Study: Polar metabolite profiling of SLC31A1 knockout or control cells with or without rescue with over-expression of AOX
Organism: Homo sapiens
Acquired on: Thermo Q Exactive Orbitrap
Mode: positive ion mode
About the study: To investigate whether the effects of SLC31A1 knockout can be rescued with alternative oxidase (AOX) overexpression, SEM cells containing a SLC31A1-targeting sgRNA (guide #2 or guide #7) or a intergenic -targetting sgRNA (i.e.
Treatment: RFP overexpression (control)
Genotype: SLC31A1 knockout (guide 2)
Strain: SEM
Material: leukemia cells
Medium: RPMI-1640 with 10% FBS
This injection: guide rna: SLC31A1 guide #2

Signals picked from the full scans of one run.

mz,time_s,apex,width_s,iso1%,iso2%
813.970,378,4.1e4,34,-,-
102.052,378,3.9e4,28,-,-
184.006,378,3.5e4,65,-,-
215.074,378,2.5e4,22,-,-
414.034,379,5.6e4,30,-,-
366.984,381,2.7e4,21,-,-
300.201,381,2.6e4,18,-,-
350.001,382,6.0e4,36,-,-
398.976,382,5.1e4,30,-,-
157.170,382,2.4e4,15,-,-
178.123,384,2.0e5,42,16,-
147.076,384,5.9e4,31,-,-
870.940,384,3.1e4,30,-,-
117.085,384,2.6e4,16,-,-
352.014,385,8.3e4,43,-,-
146.045,385,7.0e4,21,-,-
118.123,385,3.8e4,40,-,-
153.042,385,3.3e4,37,-,-
165.087,385,2.8e4,15,-,-
382.999,385,2.8e4,24,-,-
188.128,387,1.4e5,27,-,-
459.974,387,8.4e4,55,-,-
162.112,387,6.2e4,24,-,-
90.546,387,4.0e4,18,-,-
135.102,387,2.9e4,22,-,-
368.011,387,2.9e4,12,-,-
152.057,388,1.1e5,21,-,-
204.134,388,3.4e4,15,-,-
365.992,388,3.2e4,25,-,-
691.990,388,2.8e4,10,-,-
335.015,390,6.7e4,56,-,-
353.005,390,4.8e4,70,-,-
128.101,390,3.0e4,19,-,-
236.149,390,3.0e4,18,-,-
102.128,391,2.7e5,34,-,-
90.091,391,2.1e5,18,-,-
247.129,391,6.0e4,15,-,-
173.165,391,4.6e4,13,-,-
431.092,391,2.8e4,9,-,-
544.033,391,2.8e4,22,-,-
346.978,391,2.5e4,24,-,-
286.104,393,1.1e5,16,-,-
175.110,393,5.3e4,13,-,-
150.076,393,4.8e4,31,-,-
161.165,394,2.1e5,22,-,-
167.089,394,4.1e4,31,-,-
152.016,394,3.6e4,104,-,-
496.938,394,3.4e4,19,-,-
209.077,394,2.8e4,27,-,-
501.002,396,6.3e4,34,41,-
455.032,396,3.0e4,16,-,-
302.052,396,2.6e4,15,-,-
513.085,397,8.5e4,28,-,-
830.903,397,6.3e4,16,-,-
120.062,397,5.4e4,10,-,-
128.051,397,3.7e4,9,-,-
434.934,399,3.3e5,25,15,13
202.119,399,1.3e5,33,-,-
90.547,399,7.0e4,16,-,-
146.062,399,5.8e4,9,-,-
444.378,399,5.7e4,155,-,-
602.000,399,5.7e4,22,-,-
132.095,399,4.3e4,10,-,-
557.991,399,3.8e4,9,-,-
457.303,399,3.6e4,49,-,-
836.906,400,2.7e5,16,40,25
247.109,400,8.6e4,16,-,-
183.061,400,7.6e4,27,-,-
852.881,400,7.5e4,18,-,-
124.024,400,4.0e4,13,-,-
224.088,400,3.8e4,24,-,-
115.123,400,3.4e4,9,-,-
208.075,400,3.1e4,15,-,-
912.005,400,2.9e4,15,-,-
206.077,402,1.6e5,31,-,-
276.107,402,1.2e5,21,-,-
181.028,402,9.4e4,36,-,-
479.186,402,7.2e4,13,-,-
852.171,402,5.0e4,19,-,-
222.055,402,4.9e4,15,-,-
241.080,402,4.1e4,15,-,-
198.087,402,3.9e4,12,-,-
147.055,402,2.7e4,36,-,-
367.004,403,2.3e5,7,-,-
277.055,403,1.6e5,16,-,-
164.092,403,9.1e4,18,-,-
413.140,403,7.7e4,16,-,-
239.106,403,7.7e4,10,-,-
294.118,403,7.3e4,19,-,-
267.108,403,5.2e4,7,-,-
349.140,403,5.0e4,6,-,-
256.093,405,3.7e5,15,11,-
189.087,405,3.2e5,19,-,-
248.093,405,3.0e5,9,-,-
188.092,405,2.4e5,18,-,-
317.085,405,2.3e5,15,-,-
310.112,405,1.2e5,12,-,-
258.108,405,1.2e5,13,-,-
266.104,405,1.1e5,7,-,-
559.996,405,1.1e5,13,-,-
